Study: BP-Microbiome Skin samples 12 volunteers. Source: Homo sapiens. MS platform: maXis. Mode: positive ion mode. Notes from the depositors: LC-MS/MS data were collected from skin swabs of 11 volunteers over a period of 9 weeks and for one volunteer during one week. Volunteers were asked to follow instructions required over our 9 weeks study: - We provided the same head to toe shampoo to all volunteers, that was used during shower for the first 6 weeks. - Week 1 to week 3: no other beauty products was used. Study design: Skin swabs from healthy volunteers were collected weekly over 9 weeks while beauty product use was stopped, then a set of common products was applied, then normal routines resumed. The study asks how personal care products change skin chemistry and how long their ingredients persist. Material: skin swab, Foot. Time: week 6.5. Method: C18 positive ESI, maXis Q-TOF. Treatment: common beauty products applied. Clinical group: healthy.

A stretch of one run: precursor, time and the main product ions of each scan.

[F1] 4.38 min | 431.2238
97.101, int 58 | 111.038, int 53 |
127.129, int 35 | 165.087, int 44 |
167.103, int 39 | 183.136, int 55 |
202.107, int 32 | 219.134, int 37 |
227.133, int 47 | 240.199, int 40 |
245.138, int 32 | 246.145, int 34 |
257.137, int 39 | 274.089, int 38 |
291.155, int 53 | 293.129, int 37 |
293.207, int 33 | 295.162, int 100 |
299.178, int 35 | 309.124, int 36 |
320.221, int 48 | 349.209, int 38 |
353.202, int 45 | 363.934, int 38 |
396.405, int 36 | 397.220, int 35 |
415.243, int 61 | 429.310, int 35

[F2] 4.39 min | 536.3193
125.098, int 70 | 133.860, int 77 |
149.091, int 66 | 151.989, int 70 |
172.071, int 70 | 175.070, int 66 |
180.071, int 70 | 195.100, int 66 |
227.121, int 59 | 245.132, int 58 |
247.112, int 58 | 250.112, int 67 |
265.091, int 72 | 267.153, int 65 |
271.053, int 78 | 288.927, int 73 |
293.974, int 81 | 307.149, int 65 |
349.064, int 61 | 363.278, int 61 |
395.475, int 75 | 406.189, int 62 |
448.787, int 63 | 465.271, int 61 |
469.255, int 61 | 517.292, int 66 |
533.302, int 80 | 534.304, int 100

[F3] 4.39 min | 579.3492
97.089, int 56 | 121.090, int 68 |
147.115, int 59 | 177.114, int 60 |
209.079, int 67 | 244.973, int 55 |
251.129, int 49 | 269.142, int 68 |
279.155, int 45 | 284.186, int 78 |
307.180, int 55 | 340.214, int 78 |
367.096, int 65 | 373.231, int 45 |
374.269, int 64 | 391.221, int 56 |
395.483, int 67 | 397.137, int 58 |
405.236, int 52 | 407.239, int 54 |
469.186, int 47 | 495.086, int 48 |
501.160, int 56 | 521.273, int 64 |
543.268, int 46 | 545.290, int 54 |
549.467, int 54 | 577.331, int 100

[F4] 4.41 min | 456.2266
94.073, int 13 | 118.088, int 12 |
140.078, int 16 | 162.099, int 9 |
189.116, int 11 | 209.153, int 11 |
211.092, int 14 | 219.096, int 9 |
222.066, int 13 | 229.097, int 10 |
236.186, int 10 | 241.161, int 15 |
245.135, int 11 | 251.154, int 10 |
267.118, int 28 | 267.179, int 9 |
276.183, int 8 | 293.211, int 9 |
301.224, int 10 | 305.083, int 13 |
333.210, int 9 | 337.152, int 10 |
373.204, int 9 | 386.263, int 12 |
408.291, int 10 | 439.228, int 9 |
454.261, int 9 | 456.228, int 100

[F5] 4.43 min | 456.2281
97.992, int 43 | 133.844, int 38 |
161.104, int 52 | 191.125, int 56 |
196.071, int 31 | 231.078, int 42 |
237.783, int 46 | 237.912, int 41 |
239.127, int 100 | 267.124, int 37 |
269.214, int 32 | 271.174, int 33 |
281.168, int 48 | 285.212, int 42 |
286.150, int 44 | 287.210, int 36 |
294.004, int 36 | 296.262, int 62 |
334.136, int 48 | 337.108, int 42 |
362.305, int 41 | 385.064, int 46 |
406.217, int 34 | 414.897, int 33 |
441.259, int 33 | 453.317, int 30 |
454.240, int 44 | 454.312, int 30

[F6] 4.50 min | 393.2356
135.077, int 44 | 139.049, int 100 |
140.053, int 36 | 141.130, int 25 |
155.107, int 34 | 175.120, int 33 |
181.038, int 27 | 191.142, int 40 |
202.107, int 24 | 223.136, int 33 |
237.079, int 26 | 277.139, int 20 |
287.082, int 34 | 309.085, int 33 |
311.039, int 21 | 313.230, int 24 |
327.077, int 24 | 331.217, int 22 |
345.149, int 29 | 352.175, int 34 |
355.170, int 32 | 357.249, int 27 |
367.024, int 30 | 373.254, int 22 |
378.275, int 27 | 379.223, int 21 |
391.177, int 24 | 393.236, int 93

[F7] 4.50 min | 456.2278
113.058, int 65 | 140.067, int 62 |
151.110, int 57 | 154.084, int 90 |
193.045, int 75 | 201.124, int 80 |
205.122, int 80 | 207.100, int 66 |
209.093, int 92 | 225.148, int 52 |
229.082, int 45 | 249.129, int 86 |
303.169, int 77 | 305.190, int 47 |
307.114, int 64 | 329.137, int 100 |
331.210, int 42 | 343.117, int 61 |
352.123, int 57 | 360.986, int 45 |
375.142, int 80 | 385.185, int 56 |
398.132, int 82 | 423.235, int 53 |
437.242, int 55 | 441.154, int 42 |
454.267, int 62 | 456.231, int 61

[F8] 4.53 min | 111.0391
87.013, int 53 | 91.025, int 51 |
92.985, int 47 | 96.011, int 100 |
97.029, int 42

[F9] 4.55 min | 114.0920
78.711, int 15 | 114.091, int 100

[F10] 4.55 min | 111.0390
96.009, int 80 | 97.029, int 100 |
99.011, int 69 | 108.017, int 67 |
111.038, int 63

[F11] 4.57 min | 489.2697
121.044, int 52 | 173.084, int 45 |
183.093, int 51 | 184.097, int 54 |
209.078, int 49 | 209.130, int 48 |
227.128, int 43 | 235.060, int 41 |
245.135, int 100 | 247.075, int 41 |
247.178, int 55 | 253.066, int 47 |
263.113, int 44 | 271.151, int 58 |
277.211, int 45 | 283.150, int 49 |
284.152, int 52 | 301.165, int 62 |
315.186, int 42 | 317.194, int 63 |
353.232, int 42 | 390.875, int 57 |
447.221, int 44 | 450.861, int 42 |
455.263, int 53 | 455.316, int 49 |
487.199, int 62 | 487.234, int 41

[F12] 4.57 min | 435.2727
127.073, int 81 | 133.890, int 45 |
137.099, int 59 | 139.047, int 47 |
175.122, int 62 | 183.136, int 51 |
204.937, int 92 | 214.101, int 54 |
229.139, int 100 | 245.175, int 46 |
255.155, int 58 | 261.189, int 53 |
295.181, int 44 | 313.153, int 62 |
314.005, int 56 | 317.190, int 43 |
319.119, int 49 | 321.182, int 47 |
340.984, int 48 | 347.932, int 47 |
364.940, int 50 | 379.026, int 50 |
397.240, int 53 | 401.216, int 63 |
416.246, int 56 | 417.233, int 62 |
433.256, int 63 | 435.271, int 79

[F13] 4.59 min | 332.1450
95.084, int 40 | 99.060, int 67 |
105.036, int 42 | 106.036, int 45 |
109.067, int 27 | 114.091, int 32 |
125.095, int 34 | 126.136, int 49 |
140.064, int 43 | 141.092, int 57 |
142.085, int 46 | 149.059, int 100 |
150.061, int 33 | 159.094, int 40 |
166.128, int 31 | 183.144, int 35 |
189.110, int 25 | 197.948, int 30 |
208.969, int 35 | 216.084, int 32 |
253.183, int 26 | 263.197, int 31 |
285.071, int 54 | 294.216, int 39 |
297.165, int 38 | 297.251, int 34 |
313.188, int 34 | 317.272, int 30

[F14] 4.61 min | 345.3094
111.084, int 16 | 128.115, int 18 |
139.071, int 28 | 151.113, int 22 |
162.165, int 24 | 181.089, int 18 |
184.119, int 27 | 193.117, int 23 |
196.104, int 23 | 205.116, int 21 |
219.060, int 20 | 233.134, int 21 |
237.097, int 17 | 240.233, int 100 |
241.231, int 27 | 264.040, int 18 |
264.169, int 25 | 265.185, int 30 |
266.153, int 28 | 273.116, int 20 |
293.211, int 22 | 308.191, int 24 |
309.281, int 24 | 326.207, int 18 |
328.221, int 17 | 329.209, int 23 |
329.238, int 21 | 345.314, int 51

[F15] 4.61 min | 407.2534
101.004, int 11 | 107.095, int 9 |
111.046, int 24 | 121.038, int 16 |
123.080, int 5 | 125.035, int 7 |
139.050, int 33 | 139.143, int 12 |
140.053, int 23 | 149.132, int 9 |
163.075, int 8 | 197.116, int 11 |
221.187, int 11 | 263.165, int 12 |
284.176, int 7 | 329.202, int 7 |
335.173, int 13 | 350.220, int 13 |
354.234, int 7 | 361.243, int 14 |
367.077, int 9 | 385.185, int 7 |
386.931, int 7 | 387.085, int 5 |
387.205, int 8 | 405.224, int 9 |
405.260, int 10 | 407.254, int 100

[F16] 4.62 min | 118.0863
112.979, int 11 | 118.086, int 100

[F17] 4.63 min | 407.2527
81.075, int 9 | 120.091, int 8 |
129.055, int 9 | 135.077, int 6 |
139.050, int 30 | 140.051, int 8 |
141.075, int 7 | 141.132, int 6 |
142.159, int 7 | 149.094, int 10 |
169.077, int 7 | 179.104, int 7 |
187.142, int 7 | 208.148, int 9 |
217.146, int 8 | 245.073, int 7 |
251.201, int 9 | 256.102, int 7 |
261.189, int 7 | 265.181, int 9 |
293.282, int 6 | 299.133, int 7 |
307.166, int 8 | 311.098, int 7 |
353.232, int 8 | 391.280, int 7 |
405.218, int 9 | 407.254, int 100

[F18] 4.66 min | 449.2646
119.082, int 21 | 131.052, int 20 |
133.064, int 27 | 133.083, int 30 |
135.116, int 30 | 143.077, int 33 |
162.979, int 38 | 167.106, int 26 |
179.149, int 21 | 203.111, int 22 |
215.097, int 21 | 241.144, int 20 |
253.038, int 31 | 262.163, int 26 |
277.192, int 27 | 283.164, int 30 |
336.221, int 21 | 347.079, int 26 |
373.246, int 22 | 401.184, int 25 |
410.902, int 24 | 412.237, int 23 |
415.225, int 20 | 422.426, int 21 |
424.951, int 26 | 431.263, int 26 |
432.268, int 20 | 449.263, int 100

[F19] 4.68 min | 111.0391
88.028, int 97 | 88.096, int 35 |
96.013, int 100

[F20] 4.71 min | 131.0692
113.941, int 54 | 113.964, int 100 |
120.023, int 46 | 121.038, int 74 |
131.068, int 67

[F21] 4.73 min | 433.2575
76.062, int 43 | 97.099, int 46 |
125.098, int 45 | 139.049, int 56 |
146.092, int 79 | 151.113, int 67 |
177.088, int 49 | 189.086, int 37 |
195.183, int 65 | 227.137, int 44 |
233.153, int 53 | 250.231, int 47 |
255.186, int 52 | 257.057, int 58 |
273.178, int 36 | 274.158, int 34 |
307.002, int 42 | 327.192, int 51 |
346.924, int 36 | 365.145, int 59 |
365.286, int 100 | 377.224, int 40 |
389.861, int 39 | 396.281, int 36 |
397.214, int 41 | 399.211, int 49 |
399.249, int 39 | 415.261, int 44

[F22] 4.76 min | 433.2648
127.109, int 52 | 135.077, int 51 |
139.047, int 59 | 151.071, int 58 |
163.070, int 53 | 172.102, int 86 |
180.106, int 52 | 195.142, int 52 |
213.113, int 53 | 225.074, int 72 |
227.130, int 61 | 229.136, int 52 |
240.236, int 63 | 246.135, int 62 |
251.166, int 54 | 260.213, int 68 |
285.283, int 52 | 314.220, int 58 |
333.214, int 66 | 343.308, int 72 |
361.084, int 60 | 365.276, int 100 |
369.209, int 53 | 400.229, int 57 |
415.255, int 66 | 417.277, int 76 |
431.079, int 63 | 431.324, int 69

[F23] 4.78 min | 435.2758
94.073, int 57 | 121.048, int 100 |
136.074, int 63 | 139.050, int 97 |
155.125, int 41 | 167.144, int 60 |
177.120, int 40 | 185.078, int 41 |
196.121, int 54 | 217.076, int 39 |
223.101, int 48 | 227.145, int 56 |
229.151, int 54 | 240.230, int 42 |
241.235, int 56 | 245.140, int 47 |
247.125, int 42 | 308.317, int 41 |
331.163, int 40 | 365.275, int 40 |
374.996, int 40 | 381.223, int 50 |
399.230, int 74 | 415.245, int 40 |
418.285, int 41 | 433.199, int 45 |
433.268, int 40 | 435.279, int 100

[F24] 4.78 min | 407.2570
121.039, int 14 | 139.049, int 54 |
140.052, int 13 | 179.104, int 11 |
193.098, int 14 | 199.102, int 11 |
209.188, int 14 | 210.118, int 13 |
211.038, int 15 | 221.133, int 13 |
235.163, int 12 | 243.175, int 14 |
246.129, int 16 | 258.018, int 14 |
269.207, int 16 | 280.924, int 11 |
291.091, int 11 | 293.092, int 12 |
346.010, int 12 | 353.086, int 12 |
354.133, int 18 | 372.214, int 12 |
375.289, int 13 | 385.997, int 12 |
387.189, int 15 | 405.224, int 18 |
405.280, int 15 | 407.255, int 100

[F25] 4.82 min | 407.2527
88.051, int 16 | 139.050, int 89 |
140.055, int 9 | 141.054, int 11 |
155.149, int 16 | 167.085, int 9 |
178.092, int 10 | 195.131, int 14 |
261.179, int 9 | 267.134, int 10 |
277.175, int 14 | 308.932, int 16 |
331.174, int 8 | 353.097, int 14 |
364.215, int 9 | 372.114, int 13 |
388.191, int 12 | 405.156, int 14 |
405.220, int 14 | 407.253, int 100

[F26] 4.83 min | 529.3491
85.031, int 16 | 124.079, int 15 |
125.096, int 15 | 140.151, int 17 |
191.043, int 19 | 223.136, int 24 |
240.233, int 21 | 261.099, int 20 |
325.985, int 16 | 335.183, int 20 |
337.195, int 18 | 349.245, int 17 |
353.038, int 21 | 353.213, int 16 |
369.163, int 18 | 370.199, int 15 |
390.666, int 17 | 402.156, int 22 |
424.705, int 18 | 437.263, int 18 |
455.766, int 22 | 475.322, int 20 |
493.159, int 15 | 509.301, int 20 |
511.164, int 15 | 514.338, int 16 |
519.006, int 18 | 529.348, int 100

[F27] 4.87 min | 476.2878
125.098, int 40 | 131.087, int 51 |
133.067, int 40 | 151.115, int 34 |
153.089, int 36 | 161.063, int 42 |
210.989, int 40 | 227.130, int 39 |
245.137, int 100 | 253.142, int 47 |
254.168, int 37 | 269.173, int 36 |
280.266, int 53 | 301.082, int 37 |
309.201, int 35 | 316.286, int 40 |
337.696, int 50 | 346.998, int 43 |
393.256, int 64 | 415.233, int 37 |
416.218, int 34 | 423.236, int 50 |
448.934, int 37 | 459.253, int 45 |
459.948, int 38 | 473.246, int 34 |
474.276, int 47 | 476.284, int 42

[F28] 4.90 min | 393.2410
107.087, int 58 | 146.063, int 31 |
147.057, int 46 | 149.019, int 100 |
151.110, int 33 | 173.111, int 34 |
179.104, int 33 | 192.063, int 12 |
205.114, int 43 | 219.793, int 4 |
231.117, int 46 | 265.133, int 44 |
272.102, int 29 | 294.898, int 28 |
304.198, int 38 | 312.144, int 45 |
340.203, int 24 | 342.903, int 38 |
373.235, int 22 | 391.280, int 24

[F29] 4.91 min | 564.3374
125.058, int 50 | 125.098, int 55 |
135.116, int 54 | 177.053, int 100 |
189.113, int 59 | 203.120, int 77 |
209.122, int 55 | 213.116, int 77 |
253.123, int 75 | 339.126, int 57 |
339.236, int 51 | 343.212, int 50 |
367.203, int 57 | 369.190, int 48 |
371.243, int 56 | 373.233, int 50 |
384.884, int 53 | 387.197, int 62 |
388.214, int 65 | 470.245, int 60 |
491.254, int 46 | 511.281, int 56 |
511.326, int 70 | 512.298, int 48 |
547.339, int 71 | 549.308, int 49 |
562.337, int 71 | 564.332, int 53

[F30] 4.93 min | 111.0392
87.002, int 67 | 88.025, int 82 |
100.010, int 79 | 100.112, int 38 |
105.013, int 100
